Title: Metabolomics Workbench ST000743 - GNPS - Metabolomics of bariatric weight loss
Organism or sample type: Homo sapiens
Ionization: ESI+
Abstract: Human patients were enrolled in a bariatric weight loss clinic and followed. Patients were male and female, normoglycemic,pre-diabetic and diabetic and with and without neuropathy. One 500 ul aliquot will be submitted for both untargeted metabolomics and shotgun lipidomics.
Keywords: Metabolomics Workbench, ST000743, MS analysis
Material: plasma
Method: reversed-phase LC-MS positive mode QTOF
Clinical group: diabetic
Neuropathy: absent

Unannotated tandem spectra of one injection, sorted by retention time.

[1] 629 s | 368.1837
m/z | intensidade
---: | ---:
83.0891 | 0.034
88.1123 | 1.000
89.1164 | 0.389
90.1173 | 0.081
107.0887 | 0.034
131.0880 | 0.048
135.1172 | 0.046
145.1017 | 0.049
149.1296 | 0.034
159.1109 | 0.071
214.1658 | 0.096
227.1726 | 0.064
323.3165 | 0.076
326.3530 | 0.034

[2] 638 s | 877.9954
m/z | intensidade
---: | ---:
265.2523 | 0.027
575.5033 | 0.099
576.5068 | 0.192
577.5179 | 0.680
578.5209 | 1.000
579.5336 | 0.090
580.5364 | 0.163
603.5341 | 0.465
604.5374 | 0.840
605.5490 | 0.020
606.5528 | 0.041
860.7770 | 0.081
874.9957 | 0.029

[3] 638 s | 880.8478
m/z | intensidade
---: | ---:
576.4960 | 0.058
577.5190 | 0.238
578.5203 | 0.484
579.5247 | 0.813
580.5280 | 1.000
581.5322 | 0.705
582.5314 | 0.065
583.5573 | 0.081
603.5344 | 0.094
604.5389 | 0.248
605.5419 | 0.410
606.5449 | 0.720
607.5496 | 0.485
863.7816 | 0.086

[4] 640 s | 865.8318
m/z | intensidade
---: | ---:
551.5021 | 0.042
552.5040 | 0.082
563.5013 | 0.101
564.5046 | 0.211
565.5188 | 0.474
566.5223 | 0.876
577.5192 | 0.408
578.5228 | 0.789
579.5334 | 0.042
580.5356 | 0.089
591.5345 | 0.475
592.5380 | 1.000
605.5504 | 0.050
606.5517 | 0.115

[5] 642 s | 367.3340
m/z | intensidade
---: | ---:
88.1133 | 1.000
89.1168 | 0.376
199.1475 | 0.020
257.2254 | 0.020
280.0972 | 0.025
322.3098 | 0.045
367.3348 | 0.226

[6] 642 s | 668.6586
m/z | intensidade
---: | ---:
147.1164 | 0.022
161.1315 | 0.022
369.3514 | 0.424
370.3549 | 1.000
371.3584 | 0.736

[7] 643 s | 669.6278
m/z | intensidade
---: | ---:
369.3522 | 0.227
370.3542 | 0.783
371.3576 | 1.000
372.3604 | 0.438
669.6249 | 0.919

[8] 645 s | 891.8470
m/z | intensidade
---: | ---:
550.4939 | 0.031
577.5183 | 0.236
578.5208 | 0.448
589.5231 | 0.061
590.5250 | 0.119
591.5341 | 0.490
592.5368 | 1.000
594.5565 | 0.082
603.5354 | 0.171
604.5344 | 0.407
606.5565 | 0.061
617.5515 | 0.211
618.5534 | 0.528
874.7806 | 0.033

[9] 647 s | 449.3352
m/z | intensidade
---: | ---:
59.0622 | 0.580
102.1299 | 0.029
449.3362 | 1.000

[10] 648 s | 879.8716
m/z | intensidade
---: | ---:
551.4999 | 0.021
552.5078 | 0.030
577.5197 | 0.583
578.5233 | 0.912
579.5349 | 0.571
580.5377 | 0.892
605.5512 | 0.572
606.5545 | 1.000
608.5671 | 0.020
862.7920 | 0.051
877.0131 | 0.035

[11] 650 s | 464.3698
m/z | intensidade
---: | ---:
74.0978 | 0.698
88.1143 | 0.094
102.1319 | 0.065
343.0274 | 0.030
431.0831 | 0.066
447.1185 | 0.084
464.3728 | 1.000

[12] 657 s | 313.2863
m/z | intensidade
---: | ---:
57.0740 | 0.030
91.0540 | 0.751
119.0902 | 0.035
121.0296 | 0.032
149.0231 | 1.000
163.1550 | 0.035
187.0302 | 0.035
205.0847 | 0.307
205.1024 | 0.044
226.9840 | 0.033
239.0718 | 0.058
269.0340 | 0.046
295.1527 | 0.038
313.2878 | 0.630

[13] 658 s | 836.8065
m/z | intensidade
---: | ---:
184.0722 | 0.059
537.4708 | 0.036
537.5181 | 0.371
549.5009 | 0.036
551.5015 | 0.055
563.5380 | 0.850
565.5654 | 0.064
577.5211 | 0.145
653.6024 | 0.039
776.5890 | 0.034
777.5868 | 0.050
819.7615 | 0.075
819.7958 | 0.074
836.7971 | 1.000

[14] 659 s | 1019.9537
m/z | intensidade
---: | ---:
175.1474 | 0.007
233.2277 | 0.006
369.3526 | 0.277
651.6151 | 0.008
731.6739 | 0.017
737.6943 | 0.019
737.7245 | 0.009
879.7056 | 0.006
912.7996 | 0.010
937.8252 | 0.154
961.8252 | 0.012
1019.9451 | 1.000

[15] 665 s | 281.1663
m/z | intensidade
---: | ---:
93.0323 | 0.020
121.0267 | 0.037
122.0295 | 0.032
123.0341 | 0.023
149.0218 | 0.542
150.0259 | 0.839
151.0273 | 1.000
205.0850 | 0.040
206.0905 | 0.072
207.0910 | 0.207
281.1643 | 0.233

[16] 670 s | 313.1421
m/z | intensidade
---: | ---:
91.0537 | 0.739
105.0258 | 0.037
149.0218 | 1.000
163.1089 | 0.028
205.0865 | 0.245
221.1162 | 0.032
231.0605 | 0.033
253.2162 | 0.057
269.0319 | 0.142
281.2635 | 0.109
295.1965 | 0.025
296.1916 | 0.025
296.2620 | 0.025
313.1412 | 0.505

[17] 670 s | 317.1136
m/z | intensidade
---: | ---:
82.9460 | 0.008
88.1083 | 0.009
88.1152 | 0.048
105.0324 | 0.009
128.9532 | 0.016
210.9949 | 0.020
230.9993 | 0.014
256.9646 | 0.146
317.1147 | 1.000

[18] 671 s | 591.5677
m/z | intensidade
---: | ---:
133.0881 | 0.011
155.1421 | 0.007
178.1194 | 0.008
574.3979 | 0.080
574.4351 | 0.037
589.6682 | 0.014
591.5716 | 1.000

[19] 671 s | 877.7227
m/z | intensidade
---: | ---:
576.5092 | 0.022
577.5184 | 0.541
578.5227 | 1.000
580.5330 | 0.032
603.5355 | 0.290
604.5381 | 0.655
860.7850 | 0.049
877.7153 | 0.153

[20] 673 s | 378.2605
m/z | intensidade
---: | ---:
55.0576 | 0.099
83.0868 | 0.115
100.1131 | 1.000
102.1270 | 0.099
149.0174 | 0.173
235.1224 | 0.083
262.0417 | 0.079
282.9869 | 0.087
284.9696 | 0.070
343.2116 | 0.153
343.2277 | 0.281
343.2430 | 0.072
361.3117 | 0.059
378.2596 | 0.982

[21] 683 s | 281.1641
m/z | intensidade
---: | ---:
121.0278 | 0.040
122.0307 | 0.032
123.0329 | 0.034
149.0223 | 0.614
150.0259 | 0.872
151.0283 | 1.000
205.0850 | 0.046
206.0886 | 0.102
207.0898 | 0.207
281.1655 | 0.262

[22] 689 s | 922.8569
m/z | intensidade
---: | ---:
369.3533 | 0.189
551.4841 | 0.091
575.5001 | 0.106
577.5294 | 0.107
601.5014 | 0.068
601.5185 | 0.180
623.5818 | 0.129
624.5786 | 0.352
625.5239 | 0.181
625.5822 | 0.576
649.5193 | 0.097
649.5967 | 1.000
651.6151 | 0.162
905.7751 | 0.106

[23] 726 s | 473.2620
m/z | intensidade
---: | ---:
59.0626 | 0.117
88.1130 | 0.038
226.9969 | 0.020
301.1388 | 0.041
357.1434 | 0.015
378.9234 | 0.018
386.3192 | 0.012
413.2677 | 0.523
414.2698 | 0.061
415.2727 | 0.018
473.2665 | 1.000

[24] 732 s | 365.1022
m/z | intensidade
---: | ---:
88.1115 | 0.055
128.9527 | 0.028
149.0225 | 0.212
203.0514 | 0.071
205.0836 | 0.083
263.0163 | 0.063
278.9315 | 0.030
279.1618 | 0.079
304.9456 | 0.049
305.0316 | 0.030
320.2937 | 1.000
320.9770 | 0.113
330.2570 | 0.035
346.9439 | 0.036
